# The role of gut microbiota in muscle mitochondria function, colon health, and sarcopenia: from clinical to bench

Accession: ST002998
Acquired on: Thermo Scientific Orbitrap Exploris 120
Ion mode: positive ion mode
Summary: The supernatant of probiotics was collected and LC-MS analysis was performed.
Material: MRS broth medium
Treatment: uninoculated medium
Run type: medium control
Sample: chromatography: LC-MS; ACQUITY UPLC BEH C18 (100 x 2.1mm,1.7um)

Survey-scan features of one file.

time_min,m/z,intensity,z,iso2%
2.27,723.9,1.4e6,-,-
2.27,768.0,1.3e6,-,-
2.27,441.2,1.3e6,-,-
2.27,876.9,1.1e6,-,-
2.27,907.6,9.0e5,-,-
2.27,310.2,8.0e5,-,-
2.27,680.2,7.5e5,-,-
2.27,918.7,6.8e5,-,-
2.28,915.9,7.7e6,-,-
2.28,174.0,3.5e6,-,-
2.28,928.9,2.2e6,-,-
2.28,914.9,2.1e6,-,-
2.28,891.2,1.2e6,-,-
2.28,702.0,1.2e6,-,-
2.28,875.9,1.1e6,-,-
2.28,712.2,9.6e5,-,-
2.28,861.2,9.2e5,-,-
2.28,258.1,5.3e5,-,-
2.29,267.1,6.2e6,-,-
2.29,316.1,2.7e6,-,-
2.29,325.1,9.9e5,-,-
2.29,303.1,8.8e5,-,-
2.30,675.4,3.5e6,-,-
2.30,767.4,2.9e6,-,-
2.30,929.3,2.6e6,-,-
2.30,891.6,2.3e6,1,-
2.30,906.6,2.1e6,-,-
2.30,642.4,2.1e6,-,-
2.30,905.9,1.4e6,1,-
2.30,921.3,1.4e6,-,-
2.30,911.5,1.3e6,1,-
2.30,702.2,1.2e6,-,-
2.30,904.9,1.1e6,-,-
2.30,454.6,9.4e5,-,-
2.30,706.3,9.3e5,-,-
2.30,875.5,7.6e5,-,-
2.30,731.9,6.5e5,-,-
2.31,945.3,7.9e6,-,-
2.31,944.6,6.4e6,1,-
2.31,704.9,5.6e6,1,-
2.31,959.3,4.0e6,1,-
2.31,959.6,4.0e6,-,-
2.31,943.9,3.9e6,-,-
2.31,77.3,3.4e6,-,-
2.31,74.8,3.2e6,-,-
2.31,123.1,3.0e6,-,-
2.31,683.4,3.0e6,-,-
2.31,958.3,2.9e6,-,-
2.31,685.9,2.8e6,-,-
2.31,943.6,2.6e6,-,-
2.31,811.5,2.6e6,-,-
2.31,789.5,2.5e6,1,-
2.31,944.3,2.3e6,-,-
2.31,889.5,2.3e6,1,-
2.31,929.6,2.0e6,-,-
2.31,958.6,2.0e6,-,-
2.31,663.9,1.9e6,-,-
2.31,921.6,1.9e6,1,-
2.31,708.4,1.8e6,-,-
2.31,943.3,1.8e6,-,-
2.31,936.3,1.8e6,-,-
2.31,686.4,1.7e6,-,-
2.31,972.9,1.7e6,-,-
2.31,790.0,1.5e6,-,-
2.31,958.9,1.5e6,-,-
2.31,906.2,1.4e6,1,-
2.31,957.9,1.4e6,-,-
2.31,727.8,1.4e6,-,-
2.31,919.2,1.3e6,-,-
2.31,949.6,1.2e6,-,-
2.31,919.6,9.3e5,-,-
2.31,553.4,9.3e5,-,-
2.31,934.6,8.5e5,-,-
2.31,860.5,6.6e5,-,-
2.32,718.9,5.0e6,-,-
2.32,959.9,4.5e6,-,-
2.32,719.4,3.1e6,-,-
2.32,469.0,3.0e6,-,-
2.32,911.5,2.9e6,1,-
2.32,664.4,2.4e6,-,-
2.32,724.2,2.4e6,-,-
2.32,291.2,2.0e6,-,-
2.32,342.2,1.9e6,-,-
2.32,215.1,1.8e6,-,-
2.32,446.2,1.7e6,-,-
2.32,724.7,1.6e6,-,-
2.32,724.0,1.4e6,-,-
2.32,734.4,1.4e6,-,-
2.32,469.6,1.0e6,-,-
2.32,708.9,8.8e5,-,-
2.32,731.5,6.8e5,-,-
2.33,484.3,2.7e6,-,-
2.33,735.5,1.6e6,1,-
2.33,734.0,1.0e6,-,-
2.34,484.0,6.5e6,-,-
2.34,237.1,6.2e6,-,-
2.34,974.6,3.3e6,-,-
2.34,302.2,2.9e6,-,-
2.34,974.0,2.9e6,-,-
2.34,746.0,2.7e6,-,-
2.34,469.3,2.0e6,-,-
2.34,735.0,1.6e6,-,-
2.34,973.6,9.2e5,-,-
2.34,324.2,8.6e5,-,-
2.34,135.1,8.3e5,-,-
2.34,723.0,7.3e5,-,-
2.35,84.5,8.5e6,-,-
2.35,499.0,5.6e6,-,-
2.35,748.9,5.0e6,-,-
2.35,989.0,4.7e6,-,-
2.35,726.9,4.3e6,1,-
2.35,79.7,4.1e6,-,-
2.35,82.2,3.8e6,-,-
2.35,746.2,3.8e6,-,-
2.35,988.6,3.4e6,1,-
2.35,1004.0,3.1e6,-,-
2.35,974.3,3.1e6,-,-
2.35,705.4,3.1e6,-,-
2.35,84.6,2.9e6,-,-
2.35,1004.3,2.9e6,-,-
2.35,727.4,2.7e6,-,-
2.35,86.1,2.5e6,-,-
2.35,746.5,2.4e6,-,-
2.35,223.1,2.2e6,-,-
2.35,746.7,2.1e6,-,-
2.35,989.3,1.9e6,-,-
2.35,812.0,1.9e6,-,-
2.35,729.9,1.6e6,-,-
2.35,768.5,1.6e6,-,-
2.35,834.0,1.5e6,-,-
2.35,834.5,1.4e6,-,-
2.35,751.9,1.2e6,-,-
2.35,973.3,1.2e6,-,-
2.35,1047.4,5.6e5,-,-
2.37,770.9,3.9e6,1,-
2.37,1003.6,3.6e6,-,-
2.37,1018.3,2.4e6,-,-
2.37,768.2,2.0e6,-,-
2.37,730.4,1.7e6,-,-
2.37,877.6,1.6e6,1,-
2.37,427.2,9.6e5,-,-
2.37,172.1,8.0e5,-,-
2.38,288.2,2.9e6,-,-
2.39,251.1,3.4e6,-,-
2.39,774.0,1.6e6,-,-
2.39,153.1,1.5e6,-,-
2.39,790.5,1.3e6,-,-
2.39,752.4,1.2e6,-,-
2.39,282.1,9.6e5,-,-
2.39,750.4,8.6e5,-,-
2.39,902.7,5.8e5,-,-
2.40,112.1,7.7e6,-,-
2.40,266.1,3.0e6,-,-
2.40,793.4,3.0e6,-,-
2.40,506.2,2.3e6,1,-
2.40,225.1,1.6e6,-,-
2.40,318.2,1.6e6,-,-
2.40,507.6,1.1e6,-,-
2.41,86.9,7.2e6,-,-
2.41,814.9,3.2e6,1,-
2.41,771.4,2.8e6,-,-
2.41,763.4,2.6e6,-,-
2.41,441.2,1.2e6,-,-
2.42,792.9,3.9e6,-,-
2.42,837.0,3.0e6,-,-
2.42,235.1,2.1e6,-,-
2.42,786.0,1.3e6,-,-
2.42,195.1,7.7e5,-,-
2.42,922.0,5.3e5,-,-
2.43,210.1,1.1e6,-,-
2.44,89.4,5.9e6,-,-
2.44,91.8,4.4e6,-,-
2.44,94.3,2.7e6,-,-
2.44,815.5,2.6e6,-,-
2.44,859.0,1.9e6,-,-
2.44,551.3,1.6e6,-,-
2.44,859.5,8.6e5,-,-
2.44,415.2,7.5e5,-,-
2.44,72.3,7.3e5,-,-
2.45,543.3,5.1e6,-,-
2.45,293.2,2.1e6,-,-
2.45,391.2,1.4e6,-,-
2.45,837.5,9.9e5,-,-
2.47,96.7,1.2e6,-,-
2.47,155.1,8.8e5,-,-
2.47,881.0,8.2e5,-,-
2.47,873.0,6.7e5,-,-
2.48,109.1,7.0e6,1,-
2.48,127.1,4.6e6,-,-
2.48,287.2,2.6e6,-,-
2.48,199.1,1.2e6,-,-
2.48,457.3,1.0e6,-,-
2.48,395.2,7.3e5,-,-
2.48,340.2,6.9e5,-,-
2.49,218.1,6.5e6,-,-
2.49,238.1,1.8e6,-,-
2.49,176.1,9.6e5,-,-
2.50,328.2,5.1e6,1,-
2.50,276.1,3.4e6,-,-
2.50,116.1,1.9e6,-,-
2.50,743.9,7.9e5,-,-
2.51,253.1,5.2e6,-,-
2.51,616.7,4.6e6,-,-
2.51,787.9,1.8e6,-,-
2.51,787.4,1.7e6,1,-
2.51,795.4,1.7e6,-,-
2.51,429.3,1.6e6,-,-
2.51,817.9,1.4e6,-,-
2.51,795.9,1.4e6,-,-
2.51,765.9,1.1e6,-,-
2.51,543.7,1.1e6,-,-
2.51,246.2,9.0e5,-,-
2.51,773.4,8.9e5,-,-
2.51,746.4,7.1e5,-,-
2.51,838.0,6.5e5,-,-
2.52,99.1,3.8e6,-,-
2.52,809.4,3.1e6,1,-
2.52,809.9,2.2e6,1,-
2.52,828.5,2.1e6,-,-
2.52,839.9,2.0e6,-,-
2.52,817.4,2.0e6,1,-
2.52,153.1,1.8e6,-,-
2.52,765.4,1.8e6,-,-
2.52,324.2,1.2e6,-,-
2.52,905.5,1.1e6,-,-
2.52,807.5,9.0e5,-,-
2.52,236.1,8.3e5,-,-
2.52,99.2,7.0e5,-,-
2.52,492.2,6.1e5,-,-
2.52,185.1,5.7e5,-,-
2.52,451.3,5.7e5,-,-
2.53,302.1,7.5e6,-,-
2.53,854.0,2.8e6,-,-
2.53,627.3,2.3e6,-,-
2.53,839.4,2.2e6,1,-
2.53,789.4,1.7e6,-,-
2.53,268.1,1.3e6,-,-
2.53,373.2,1.3e6,-,-
2.53,345.1,1.2e6,-,-
2.53,903.5,6.8e5,-,-
2.53,367.1,6.4e5,-,-
2.53,248.1,5.3e5,-,-
2.54,182.1,8.6e6,-,-
2.54,831.5,3.5e6,1,-
2.54,853.5,3.4e6,1,-
2.54,385.2,3.4e6,1,-
2.54,674.7,3.4e6,-,-
2.54,832.0,3.0e6,-,-
2.54,269.2,2.6e6,-,-
2.54,876.0,2.5e6,-,-
2.54,861.5,2.3e6,-,-
2.54,875.5,2.2e6,1,-
2.54,790.4,2.1e6,1,-
2.54,862.0,1.8e6,-,-
2.54,427.2,1.8e6,-,-
2.54,884.0,1.7e6,-,-
2.54,216.1,1.7e6,-,-
2.54,898.0,1.6e6,-,-
2.54,239.1,1.4e6,-,-
2.54,897.5,1.4e6,1,-
2.54,883.5,1.4e6,-,-
2.54,906.0,1.4e6,-,-
2.54,884.5,1.3e6,-,-
2.54,186.1,1.1e6,-,-
2.54,927.5,9.8e5,-,-
2.54,851.0,9.2e5,-,-
2.54,180.1,9.1e5,-,-
2.54,156.1,7.6e5,-,-
2.54,178.1,7.1e5,-,-
2.54,426.2,6.7e5,-,-
2.54,336.2,6.0e5,-,-
2.56,227.1,4.9e6,-,-
2.56,174.1,2.9e6,-,-
2.56,359.2,2.9e6,-,-
2.56,244.1,2.0e6,-,-
2.56,413.3,1.7e6,-,-
2.56,194.2,1.1e6,-,-
2.56,94.3,9.2e5,-,-
2.56,270.1,8.8e5,-,-
2.57,288.2,3.1e6,-,-
2.57,303.2,1.4e6,-,-
2.57,919.5,1.2e6,1,-
2.57,193.1,1.1e6,-,-
2.57,179.1,7.1e5,-,-
2.58,631.1,7.8e6,-,-
2.58,415.2,4.1e6,1,-
2.58,274.2,3.9e6,1,-
2.58,581.4,2.8e6,-,-
2.58,310.2,2.3e6,-,-
2.58,194.2,1.7e6,-,-
2.58,695.4,1.5e6,-,-
2.58,704.1,1.5e6,-,-
2.58,703.8,1.4e6,1,-
2.58,320.2,9.7e5,1,-
2.58,162.1,5.6e5,-,-
2.59,645.4,8.3e6,-,-
2.59,609.4,6.9e6,1,-
2.59,959.1,6.4e6,1,-
2.59,659.7,5.4e6,1,-
2.59,645.7,5.2e6,-,-
2.59,187.1,4.1e6,-,-
2.59,660.4,3.1e6,1,-
2.59,399.3,2.5e6,1,-
2.59,72.1,2.1e6,1,-
2.59,675.1,1.8e6,-,-
2.59,689.1,1.7e6,1,-
2.59,389.2,1.5e6,-,-
2.59,663.3,1.3e6,-,-
2.59,689.8,1.2e6,-,-
2.59,920.0,1.1e6,-,-
2.59,928.0,1.0e6,-,-
2.59,942.0,1.0e6,-,-
2.59,421.2,7.7e5,-,-
2.59,296.2,6.4e5,-,-
2.59,928.5,6.3e5,-,-
2.59,925.0,5.7e5,-,-
2.59,431.2,5.7e5,-,-
2.60,937.1,8.7e6,1,-
2.60,936.6,8.7e6,1,-
2.60,958.6,5.7e6,1,-
2.60,660.1,5.7e6,1,-
2.60,981.1,4.0e6,1,-
2.60,254.1,3.9e6,-,-
2.60,674.4,3.8e6,1,-
2.60,980.6,3.8e6,1,-
2.60,304.2,3.0e6,-,-
2.60,338.2,2.6e6,-,-
2.60,742.4,2.3e6,1,-
2.60,1003.1,2.1e6,1,-
2.60,1002.6,2.1e6,1,-
2.60,277.1,1.7e6,-,-
2.60,326.2,1.6e6,-,-
2.60,382.2,1.6e6,-,-
2.60,378.2,1.6e6,-,-
2.60,540.3,1.6e6,1,-
2.60,241.1,1.4e6,-,-
2.60,457.2,1.2e6,-,-
2.60,718.4,1.2e6,-,-
2.60,1025.1,1.1e6,1,-
2.60,464.3,1.1e6,1,-
2.60,315.1,1.0e6,-,-
2.60,403.3,1.0e6,-,-
2.60,165.1,1.0e6,-,-
2.60,1024.6,9.9e5,1,-
2.60,298.1,9.6e5,-,-
2.60,444.3,9.4e5,-,-
2.60,311.2,9.2e5,-,-
2.60,377.2,8.3e5,-,-
2.60,718.8,8.2e5,-,-
2.60,704.4,8.2e5,-,-
2.60,401.2,8.1e5,-,-
2.60,473.3,8.0e5,-,-
2.60,714.4,7.7e5,-,-
2.60,489.3,6.6e5,-,-
2.60,808.5,6.6e5,-,-
2.60,425.2,6.6e5,-,-
2.60,903.0,6.3e5,-,-
2.60,411.2,6.3e5,-,-
2.60,719.1,6.1e5,-,-
2.60,733.4,5.9e5,-,-
2.60,211.1,5.8e5,-,-
2.60,147.1,5.3e5,-,-
2.61,328.2,5.8e6,1,-
2.61,149.1,5.5e6,-,-
2.61,259.2,5.4e6,-,-
2.61,458.2,4.6e6,1,8
2.61,251.1,1.4e6,-,-
2.61,279.1,1.2e6,-,-
2.61,365.1,9.0e5,-,-
2.61,313.1,7.7e5,-,-
2.61,509.3,6.5e5,-,-
2.61,456.3,6.4e5,-,-
2.61,1046.6,6.2e5,1,-
2.61,293.1,6.0e5,-,-
2.61,333.2,5.4e5,-,-
2.62,74.1,8.5e6,-,-
2.62,153.1,4.1e6,-,-
2.62,139.1,2.5e6,-,-
2.62,103.1,2.5e6,-,-
2.62,262.1,1.8e6,-,-
2.62,107.0,8.0e5,-,-
2.62,273.2,7.6e5,-,-
2.62,300.1,5.7e5,-,-
2.63,292.1,1.3e6,-,-
2.63,490.3,1.3e6,-,-
2.63,172.1,1.2e6,-,-
2.63,466.2,8.5e5,-,-
2.63,433.2,6.9e5,-,-
2.63,157.1,5.8e5,-,-
2.64,232.2,6.8e6,-,-
2.64,95.1,3.2e6,-,-
2.64,314.2,3.0e6,-,-
2.64,242.1,2.4e6,-,-
2.64,297.2,2.1e6,-,-
2.64,716.9,1.1e6,-,-
2.64,409.2,7.8e5,-,-
2.65,567.2,5.7e6,1,-
2.65,319.1,3.2e6,-,-
2.65,146.1,3.0e6,-,-
2.65,700.4,1.7e6,1,14
